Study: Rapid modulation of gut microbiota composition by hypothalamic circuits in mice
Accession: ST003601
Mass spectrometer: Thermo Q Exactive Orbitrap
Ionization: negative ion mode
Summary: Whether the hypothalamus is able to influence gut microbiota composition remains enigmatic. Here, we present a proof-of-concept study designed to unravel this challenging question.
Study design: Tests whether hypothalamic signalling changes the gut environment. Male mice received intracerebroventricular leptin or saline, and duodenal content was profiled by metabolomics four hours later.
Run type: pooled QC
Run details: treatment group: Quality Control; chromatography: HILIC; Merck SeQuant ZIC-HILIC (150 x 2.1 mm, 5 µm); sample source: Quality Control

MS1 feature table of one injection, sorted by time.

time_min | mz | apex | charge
2.54 | 861.5542 | 4.4e4 | -
2.60 | 223.0652 | 6.1e5 | -
2.60 | 145.0519 | 5.7e5 | -
2.60 | 554.3169 | 5.5e5 | 1
2.60 | 190.0190 | 5.1e5 | -
2.60 | 169.0517 | 4.6e5 | 1
2.60 | 771.5209 | 4.6e5 | 1
2.60 | 83.0256 | 4.5e5 | -
2.60 | 254.0155 | 4.5e5 | -
2.60 | 245.9845 | 4.3e5 | -
2.60 | 401.2046 | 4.2e5 | -
2.60 | 431.2295 | 4.1e5 | 1
2.60 | 130.9313 | 4.1e5 | -
2.60 | 207.0518 | 4.0e5 | -
2.60 | 105.0205 | 3.4e5 | -
2.60 | 237.0807 | 3.1e5 | -
2.60 | 273.0377 | 3.0e5 | -
2.60 | 84.0097 | 2.7e5 | -
2.60 | 427.1980 | 2.6e5 | -
2.60 | 142.0522 | 2.5e5 | -
2.60 | 144.9246 | 2.5e5 | -
2.60 | 224.0419 | 2.3e5 | -
2.60 | 82.9466 | 1.9e5 | -
2.60 | 237.0445 | 1.8e5 | -
2.60 | 221.0309 | 1.8e5 | -
2.60 | 275.0708 | 1.6e5 | -
2.60 | 259.0227 | 1.6e5 | -
2.60 | 139.0050 | 1.6e5 | -
2.60 | 145.0632 | 1.5e5 | -
2.60 | 492.2427 | 1.5e5 | -
2.60 | 545.2782 | 1.4e5 | -
2.60 | 102.0207 | 1.3e5 | -
2.60 | 265.1479 | 1.3e5 | -
2.60 | 84.9437 | 1.2e5 | -
2.60 | 237.0258 | 1.1e5 | -
2.60 | 181.0189 | 1.1e5 | -
2.60 | 69.0095 | 1.1e5 | -
2.60 | 72.9933 | 1.1e5 | -
2.60 | 368.1180 | 1.1e5 | -
2.60 | 723.4997 | 1.1e5 | -
2.60 | 408.1339 | 9.9e4 | -
2.60 | 136.9927 | 9.8e4 | -
2.60 | 92.9756 | 8.4e4 | -
2.60 | 63.9926 | 7.7e4 | -
2.60 | 386.1646 | 7.6e4 | -
2.60 | 116.9300 | 7.1e4 | -
2.60 | 177.0238 | 7.0e4 | -
2.60 | 339.2007 | 6.8e4 | -
2.60 | 124.0716 | 6.6e4 | -
2.60 | 348.1492 | 6.6e4 | -
2.60 | 138.9720 | 6.4e4 | -
2.60 | 85.0048 | 6.0e4 | -
2.60 | 115.0414 | 5.3e4 | -
2.60 | 552.2991 | 4.9e4 | -
2.60 | 174.0242 | 4.7e4 | -
2.60 | 165.0204 | 4.6e4 | -
2.60 | 346.1336 | 4.5e4 | -
2.60 | 120.9027 | 4.5e4 | -
2.65 | 223.0499 | 6.8e5 | -
2.65 | 193.0513 | 4.9e5 | -
2.65 | 250.0682 | 4.3e5 | -
2.65 | 206.9975 | 3.5e5 | -
2.65 | 246.9922 | 3.5e5 | -
2.65 | 352.1222 | 2.7e5 | -
2.65 | 225.0467 | 2.3e5 | -
2.65 | 390.1598 | 1.8e5 | -
2.65 | 510.2891 | 1.6e5 | -
2.65 | 513.2522 | 1.5e5 | -
2.65 | 647.3455 | 1.5e5 | -
2.65 | 231.0629 | 1.2e5 | -
2.65 | 163.0417 | 9.3e4 | -
2.65 | 156.0064 | 8.4e4 | -
2.65 | 727.5306 | 8.0e4 | -
2.65 | 316.1516 | 6.9e4 | -
2.65 | 203.0570 | 6.4e4 | -
2.65 | 369.2148 | 6.4e4 | -
2.65 | 178.0272 | 6.2e4 | -
2.65 | 137.0257 | 5.9e4 | -
2.65 | 609.3676 | 5.5e4 | -
2.65 | 139.0161 | 4.4e4 | -
2.65 | 190.0552 | 3.7e4 | -
2.65 | 385.2239 | 3.3e4 | -
2.70 | 244.0288 | 1.0e5 | -
2.70 | 233.0129 | 9.7e4 | -
2.70 | 164.8372 | 7.6e4 | -
2.76 | 179.0030 | 6.3e5 | -
2.76 | 419.2292 | 2.0e5 | -
2.76 | 187.0260 | 9.3e4 | -
2.76 | 174.0419 | 9.2e4 | -
2.76 | 128.0413 | 9.0e4 | -
2.76 | 431.1926 | 8.8e4 | -
2.76 | 188.0572 | 8.8e4 | -
2.76 | 244.0466 | 8.1e4 | -
2.76 | 471.2427 | 6.2e4 | -
2.76 | 183.0577 | 5.3e4 | -
2.76 | 164.0727 | 3.4e4 | -
2.81 | 164.0133 | 4.5e5 | -
2.81 | 261.0073 | 4.3e5 | -
2.81 | 175.0259 | 4.1e5 | -
2.81 | 162.8403 | 2.6e5 | -
2.81 | 308.0988 | 2.2e5 | 1
2.81 | 329.1911 | 2.0e5 | -
2.81 | 191.0320 | 1.9e5 | -
2.81 | 138.0573 | 1.8e5 | -
2.81 | 507.2232 | 1.6e5 | -
2.81 | 287.0077 | 1.5e5 | -
2.81 | 166.0102 | 1.4e5 | -
2.81 | 429.1772 | 1.1e5 | -
2.81 | 699.4989 | 1.1e5 | -
2.81 | 487.2371 | 7.0e4 | -
2.81 | 191.9949 | 6.9e4 | -
2.81 | 129.0338 | 6.6e4 | -
2.81 | 358.1619 | 4.6e4 | -
2.81 | 195.8116 | 3.9e4 | -
2.81 | 142.9252 | 2.8e4 | -
2.87 | 344.0401 | 6.3e5 | -
2.87 | 215.1042 | 5.1e5 | -
2.87 | 328.1880 | 4.3e5 | -
2.87 | 182.9816 | 3.7e5 | -
2.87 | 443.1927 | 2.8e5 | -
2.87 | 160.8432 | 2.6e5 | -
2.87 | 321.0949 | 2.0e5 | -
2.87 | 135.0326 | 1.8e5 | -
2.87 | 401.1820 | 1.5e5 | -
2.87 | 336.1491 | 1.1e5 | -
2.87 | 325.0868 | 6.2e4 | -
2.87 | 427.1068 | 5.4e4 | -
2.87 | 91.0181 | 5.3e4 | -
2.87 | 348.0473 | 5.3e4 | -
2.87 | 90.9924 | 4.9e4 | -
2.87 | 885.5523 | 4.2e4 | -
2.92 | 278.1067 | 2.2e5 | -
2.92 | 90.9813 | 1.6e5 | -
2.92 | 509.2757 | 1.2e5 | -
2.92 | 201.0889 | 4.7e4 | -
2.92 | 332.1179 | 4.6e4 | -
2.92 | 197.8086 | 4.3e4 | -
2.98 | 159.0310 | 6.8e5 | 1
2.98 | 303.0030 | 2.1e5 | -
2.98 | 133.9931 | 1.7e5 | -
2.98 | 294.0945 | 1.5e5 | -
2.98 | 267.0752 | 1.1e5 | -
2.98 | 273.1090 | 1.0e5 | -
2.98 | 197.9906 | 8.7e4 | -
2.98 | 182.9757 | 7.6e4 | -
2.98 | 222.0270 | 4.6e4 | -
3.03 | 244.0197 | 6.7e5 | -
3.03 | 343.0821 | 6.5e5 | -
3.03 | 162.0573 | 4.7e5 | -
3.03 | 193.0362 | 1.7e5 | -
3.03 | 624.2541 | 1.4e5 | -
3.03 | 79.9578 | 1.4e5 | -
3.03 | 111.9765 | 1.3e5 | -
3.03 | 80.9657 | 8.1e4 | -
3.03 | 441.1770 | 5.9e4 | -
3.03 | 485.2214 | 4.4e4 | -
3.03 | 194.0831 | 2.1e4 | -
3.09 | 224.8040 | 1.7e5 | -
3.09 | 226.8019 | 1.1e5 | -
3.09 | 90.9877 | 3.4e4 | -
3.14 | 153.0205 | 5.4e4 | -
3.14 | 135.0212 | 4.6e4 | -
3.14 | 92.0107 | 4.3e4 | -
3.19 | 73.9708 | 5.0e4 | -
3.19 | 194.9894 | 2.3e4 | -
3.25 | 512.3084 | 4.9e5 | -
3.25 | 223.0651 | 2.5e5 | -
3.25 | 305.0812 | 2.2e5 | -
3.25 | 373.1729 | 1.2e5 | -
3.25 | 433.2081 | 9.0e4 | -
3.25 | 244.9855 | 4.8e4 | -
3.25 | 145.9248 | 3.2e4 | -
3.30 | 528.2623 | 6.5e5 | -
3.30 | 320.1173 | 5.5e5 | -
3.30 | 246.9921 | 4.1e5 | -
3.30 | 245.0124 | 4.0e5 | -
3.30 | 527.2673 | 4.0e5 | -
3.30 | 216.9815 | 3.6e5 | -
3.30 | 174.0239 | 3.6e5 | -
3.30 | 154.9998 | 3.3e5 | -
3.30 | 183.0070 | 2.9e5 | -
3.30 | 128.0705 | 2.8e5 | -
3.30 | 378.1593 | 2.7e5 | -
3.30 | 124.5755 | 2.6e5 | -
3.30 | 723.4975 | 2.1e5 | 1
3.30 | 302.1358 | 1.8e5 | -
3.30 | 508.3274 | 1.8e5 | -
3.30 | 311.1685 | 1.5e5 | -
3.30 | 334.1330 | 1.4e5 | -
3.30 | 166.0155 | 1.3e5 | -
3.30 | 122.9771 | 1.2e5 | -
3.30 | 136.8928 | 1.2e5 | -
3.30 | 179.0393 | 1.1e5 | -
3.30 | 139.0048 | 1.1e5 | -
3.30 | 429.2135 | 1.0e5 | -
3.30 | 294.1015 | 9.4e4 | -
3.30 | 167.0359 | 8.1e4 | -
3.30 | 140.9874 | 7.2e4 | -
3.30 | 555.2999 | 6.9e4 | -
3.30 | 509.2383 | 6.0e4 | -
